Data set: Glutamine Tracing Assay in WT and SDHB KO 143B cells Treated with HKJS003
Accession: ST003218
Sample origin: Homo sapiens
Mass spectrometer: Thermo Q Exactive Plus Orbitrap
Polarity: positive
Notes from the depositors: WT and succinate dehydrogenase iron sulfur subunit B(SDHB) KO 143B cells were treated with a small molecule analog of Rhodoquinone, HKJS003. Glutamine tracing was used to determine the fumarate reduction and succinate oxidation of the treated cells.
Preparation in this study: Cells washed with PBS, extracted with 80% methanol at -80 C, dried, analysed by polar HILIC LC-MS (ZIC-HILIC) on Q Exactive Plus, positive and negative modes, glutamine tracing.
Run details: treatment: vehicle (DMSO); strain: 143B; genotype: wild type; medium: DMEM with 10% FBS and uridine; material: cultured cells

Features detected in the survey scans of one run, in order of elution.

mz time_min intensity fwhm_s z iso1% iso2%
247.093 5.56 6.9e4 16 - - -
164.071 5.56 6.3e4 29 - - -
344.228 5.56 5.7e4 29 - - -
225.173 5.56 5.6e4 17 - - -
117.066 5.56 5.5e4 6 - - -
188.111 5.56 5.2e4 13 - - -
229.119 5.56 5.1e4 9 - - -
88.058 5.56 4.9e4 11 - - -
180.067 5.56 4.8e4 26 - - -
130.098 5.56 4.8e4 32 - - -
112.087 5.58 3.5e5 126 - - -
208.098 5.58 2.9e5 19 - - -
270.073 5.58 2.4e5 27 - - -
239.106 5.58 1.5e5 16 - - -
198.088 5.58 1.3e5 17 - - -
169.097 5.58 1.3e5 24 - - -
135.067 5.58 1.0e5 30 - - -
268.104 5.58 8.7e4 33 - - -
167.154 5.58 6.8e4 53 - - -
173.137 5.58 3.5e4 13 - - -
72.081 5.60 4.2e5 42 - - -
225.105 5.60 3.8e5 19 - - -
76.076 5.60 2.7e5 14 - - -
241.080 5.60 2.1e5 19 - - -
85.029 5.60 1.9e5 7 - - -
177.090 5.60 1.8e5 17 - - -
154.087 5.60 1.6e5 26 - - -
204.132 5.60 1.2e5 7 - - -
200.049 5.60 7.9e4 16 - - -
234.222 5.60 7.1e4 164 - - -
145.050 5.60 5.9e4 13 - - -
168.102 5.60 5.7e4 52 - - -
169.109 5.60 5.6e4 74 - - -
261.088 5.60 5.3e4 14 - - -
163.112 5.60 5.1e4 39 - - -
247.087 5.63 2.2e5 14 - - -
174.014 5.63 1.0e5 17 - - -
94.046 5.63 6.5e4 26 - - -
113.060 5.63 5.1e4 6 - - -
306.060 5.63 4.5e4 13 - - -
